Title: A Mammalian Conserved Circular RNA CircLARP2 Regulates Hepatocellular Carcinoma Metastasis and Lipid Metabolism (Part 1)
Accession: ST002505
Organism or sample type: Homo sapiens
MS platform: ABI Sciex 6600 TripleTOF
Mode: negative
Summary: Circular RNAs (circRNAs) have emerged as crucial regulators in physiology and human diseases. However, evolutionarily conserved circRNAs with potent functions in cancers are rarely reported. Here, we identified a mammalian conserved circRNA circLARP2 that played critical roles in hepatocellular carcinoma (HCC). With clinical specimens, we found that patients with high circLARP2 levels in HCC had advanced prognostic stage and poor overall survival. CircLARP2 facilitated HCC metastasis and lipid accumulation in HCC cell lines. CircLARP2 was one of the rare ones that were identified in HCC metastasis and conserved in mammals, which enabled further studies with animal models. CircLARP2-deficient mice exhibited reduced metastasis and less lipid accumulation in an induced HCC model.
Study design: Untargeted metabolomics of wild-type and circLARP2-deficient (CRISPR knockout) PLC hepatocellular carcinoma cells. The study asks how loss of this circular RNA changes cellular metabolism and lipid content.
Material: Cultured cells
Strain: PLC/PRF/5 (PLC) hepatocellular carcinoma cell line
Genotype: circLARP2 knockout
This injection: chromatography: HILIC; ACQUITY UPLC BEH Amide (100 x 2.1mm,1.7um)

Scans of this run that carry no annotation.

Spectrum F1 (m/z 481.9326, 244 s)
59.0115	10
89.0233	85
90.0298	23
156.9892	100
158.9885	31
186.9978	30
188.0080	10
189.0054	6

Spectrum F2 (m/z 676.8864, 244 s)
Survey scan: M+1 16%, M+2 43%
89.0233	18
156.9927	13
186.9998	100
284.9783	15
382.9529	9

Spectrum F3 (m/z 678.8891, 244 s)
89.0246	15
156.9892	15
186.9998	100
188.9977	14
284.9760	7
286.9767	4
382.9529	5

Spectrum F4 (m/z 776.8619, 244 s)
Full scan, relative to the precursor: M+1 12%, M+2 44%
89.0233	14
156.9892	10
186.9998	100
189.0035	11
284.9688	7
286.9767	6
352.9387	6
354.9425	9
382.9529	20
384.9545	23
422.8845	4
480.9318	7
482.9121	6
520.8691	6

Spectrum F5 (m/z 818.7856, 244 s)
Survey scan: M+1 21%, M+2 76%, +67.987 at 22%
59.0136	6
132.9423	27
156.9909	31
187.0055	11
230.9179	8
254.9602	6
328.8997	100
352.9387	14
366.9713	6
382.9474	6
384.9490	6
426.8699	86
450.9089	6
464.9507	6
482.9307	6
516.9161	6
524.8404	22
562.9192	6
622.8391	6

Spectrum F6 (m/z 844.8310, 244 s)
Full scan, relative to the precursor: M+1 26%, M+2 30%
59.0136	5
156.9892	73
158.9902	7
254.9669	33
256.9609	10
328.9048	5
352.9360	100
354.9451	53
392.8769	5
450.9179	55
451.9240	5
452.9162	47
490.8555	9
548.8956	11
550.8924	16
588.8310	12

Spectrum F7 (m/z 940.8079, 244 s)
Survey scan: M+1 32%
59.0147	4
156.9874	40
254.9691	17
256.9632	3
352.9440	100
353.9452	5
354.9451	7
450.9119	96
451.9180	3
452.9192	9
490.8462	3
548.8923	65
646.8704	17
744.8191	3
744.8459	4

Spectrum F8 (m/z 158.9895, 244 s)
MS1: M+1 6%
59.0168	100
61.0209	5

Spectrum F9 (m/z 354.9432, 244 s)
59.0136	100
156.9909	9

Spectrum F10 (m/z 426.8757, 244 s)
59.0158	37
132.9455	100
156.9909	29
158.9867	5
171.0109	4
185.0526	22

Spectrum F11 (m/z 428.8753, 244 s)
59.0147	56
132.9439	100
133.9487	5
134.9458	63
156.9909	26
185.0526	10
231.0439	5

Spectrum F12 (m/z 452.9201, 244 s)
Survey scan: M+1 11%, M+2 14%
59.0136	95
156.9909	100
158.9885	27

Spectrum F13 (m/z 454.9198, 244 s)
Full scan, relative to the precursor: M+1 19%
59.0147	89
156.9909	100
157.9961	3
158.9867	54

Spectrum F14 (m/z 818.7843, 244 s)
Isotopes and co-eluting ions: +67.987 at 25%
59.0168	6
132.9455	31
156.9874	35
158.9885	28
230.9201	8
254.9669	8
320.9896	4
328.8972	100
329.8867	4
352.9519	12
426.8757	64
427.8779	4
450.9089	4
450.9268	6
464.9446	6
516.9194	4
524.8500	52
614.9077	4
622.8391	4

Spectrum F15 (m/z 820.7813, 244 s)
59.0158	5
132.9455	23
134.9425	23
156.9892	29
158.9902	9
230.9265	9
232.9144	14
254.9714	9
328.8947	72
329.9045	9
330.8930	85
352.9334	23
354.9213	5
354.9398	9
418.9610	9
426.8699	55
428.8725	100
429.8595	5
450.9298	9
466.8068	9
466.9464	5
524.8468	23
526.8252	19
526.8381	26
526.8800	9
564.7676	9
624.7869	9
624.8220	9

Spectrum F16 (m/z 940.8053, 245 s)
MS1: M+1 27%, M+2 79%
156.9892	40
254.9669	18
352.9440	92
450.9179	100
548.8956	72
549.9001	5
646.8668	22

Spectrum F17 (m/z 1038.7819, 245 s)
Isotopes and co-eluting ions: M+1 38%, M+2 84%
156.9892	32
254.9602	7
352.9466	82
450.9179	97
548.8890	100
646.8811	64
744.8115	17
744.8459	32
842.7867	4
842.8275	8

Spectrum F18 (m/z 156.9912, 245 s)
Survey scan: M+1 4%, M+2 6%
59.0179	100

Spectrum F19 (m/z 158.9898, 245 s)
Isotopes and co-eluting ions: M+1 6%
59.0136	100
61.0176	5

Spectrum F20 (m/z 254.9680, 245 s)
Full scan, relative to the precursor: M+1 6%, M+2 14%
59.0136	100

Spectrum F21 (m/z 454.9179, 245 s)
59.0147	100
89.0300	8
156.9892	92
157.9908	4
158.9885	57

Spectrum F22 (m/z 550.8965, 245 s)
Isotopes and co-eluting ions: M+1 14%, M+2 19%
59.0126	14
156.9910	100
158.9885	14

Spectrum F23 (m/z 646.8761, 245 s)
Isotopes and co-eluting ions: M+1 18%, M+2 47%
59.0136	5
156.9910	100
254.9647	13
352.9441	9

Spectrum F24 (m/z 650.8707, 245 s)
59.0136	11
156.9927	100
157.9979	5
158.9921	45
254.9670	15
256.9700	17
352.9467	10
354.9373	8
356.9414	4
392.8686	6
394.8709	7

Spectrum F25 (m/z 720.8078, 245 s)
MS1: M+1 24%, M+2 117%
132.9440	45
156.9892	36
230.9180	15
254.9647	6
294.9002	4
320.9872	6
328.8947	100
352.9467	6
392.8798	15
426.8671	32
490.8525	4

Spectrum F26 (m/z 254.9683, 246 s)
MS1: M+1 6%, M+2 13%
59.0136	100

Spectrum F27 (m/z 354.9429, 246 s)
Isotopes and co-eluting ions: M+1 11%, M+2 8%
59.0136	100
156.9910	10
158.9867	4

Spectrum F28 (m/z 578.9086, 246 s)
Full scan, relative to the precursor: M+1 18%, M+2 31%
59.0158	13
89.0247	58
156.9875	22
187.0018	100
284.9808	3

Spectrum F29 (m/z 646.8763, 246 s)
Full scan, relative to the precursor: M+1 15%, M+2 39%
59.0136	6
156.9910	100
254.9647	14
352.9362	10

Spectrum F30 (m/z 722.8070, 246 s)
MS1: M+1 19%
132.9456	10
134.9409	7
156.9910	100
230.9201	4
232.9209	4
254.9625	14
328.9024	14
330.8931	25
352.9441	13
428.8668	5

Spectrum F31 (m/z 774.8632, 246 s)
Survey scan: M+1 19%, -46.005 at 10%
89.0247	7
156.9910	59
157.9996	4
158.9867	11
187.0018	100
254.9737	19
256.9633	4
280.8165	4
284.9784	15
352.9414	41
354.9320	15
382.7715	4
382.9502	37
392.8742	6
450.9240	11
452.9134	11
480.7532	4
480.9258	21
490.8525	4

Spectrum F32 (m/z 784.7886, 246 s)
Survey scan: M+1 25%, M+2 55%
156.9927	11
187.0037	19
254.9625	4
294.9050	7
352.9414	6
382.9420	4
382.9695	4
392.8825	61
393.8858	4
490.8525	100
588.8380	35

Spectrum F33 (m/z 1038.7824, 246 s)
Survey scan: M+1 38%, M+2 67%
156.9892	35
254.9670	23
352.9441	98
450.9180	100
548.8892	67
549.9036	5
646.8670	57
744.8308	20
842.8441	4

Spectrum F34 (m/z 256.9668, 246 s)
59.0136	100
61.0187	4

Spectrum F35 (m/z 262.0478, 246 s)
59.0158	8
72.0095	30
91.0540	4
103.0541	60
147.0462	100
164.0727	63

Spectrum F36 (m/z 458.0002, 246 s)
59.0136	8
147.0445	4
156.9910	3
164.0709	100
262.0449	5

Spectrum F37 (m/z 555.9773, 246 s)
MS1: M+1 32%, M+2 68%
59.0136	3
156.9910	20
164.0727	100
262.0449	48

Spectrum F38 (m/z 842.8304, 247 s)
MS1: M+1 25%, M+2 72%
156.9910	46
254.9693	23
352.9468	100
354.9400	3
450.9181	55
548.8893	7

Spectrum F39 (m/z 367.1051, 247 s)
59.0147	3
72.0107	7
103.0541	9
147.0462	30
164.0709	100

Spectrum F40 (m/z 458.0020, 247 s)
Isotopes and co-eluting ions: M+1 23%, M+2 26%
59.0126	5
147.0462	5
156.9892	3
164.0709	100
262.0472	6

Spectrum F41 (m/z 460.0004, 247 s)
59.0126	4
147.0428	4
164.0727	100
262.0472	3

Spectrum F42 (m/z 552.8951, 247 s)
59.0147	25
156.9910	100
157.9926	4
158.9903	66
164.0691	34
254.9625	4
256.9701	4

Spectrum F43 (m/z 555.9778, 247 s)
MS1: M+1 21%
59.0136	6
156.9910	32
164.0709	100
262.0472	48

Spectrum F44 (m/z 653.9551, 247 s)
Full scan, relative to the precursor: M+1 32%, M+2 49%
59.0136	5
156.9910	43
164.0727	58
254.9648	4
262.0472	100

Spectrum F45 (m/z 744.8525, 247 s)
59.0147	4
156.9910	100
254.9693	27
262.0426	4
352.9441	80
450.9181	16

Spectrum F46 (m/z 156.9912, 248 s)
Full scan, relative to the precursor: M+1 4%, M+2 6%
59.0180	100

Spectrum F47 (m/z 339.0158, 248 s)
44.9981	8
59.0158	20
129.0570	7
130.0678	23
142.9786	4
157.0808	4
241.0344	100

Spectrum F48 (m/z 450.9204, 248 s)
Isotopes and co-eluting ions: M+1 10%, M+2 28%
59.0137	65
156.9910	100

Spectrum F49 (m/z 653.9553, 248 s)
59.0147	6
156.9928	100
164.0727	37
254.9604	5
262.0518	82
360.0223	8

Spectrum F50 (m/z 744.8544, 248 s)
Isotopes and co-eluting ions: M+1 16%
59.0180	3
156.9910	100
254.9648	33
262.0450	7
352.9442	86
450.9211	15

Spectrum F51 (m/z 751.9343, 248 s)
156.9893	83
164.0745	13
254.9648	25
262.0518	100
352.9416	46
360.0250	18
450.9241	7
457.9994	32
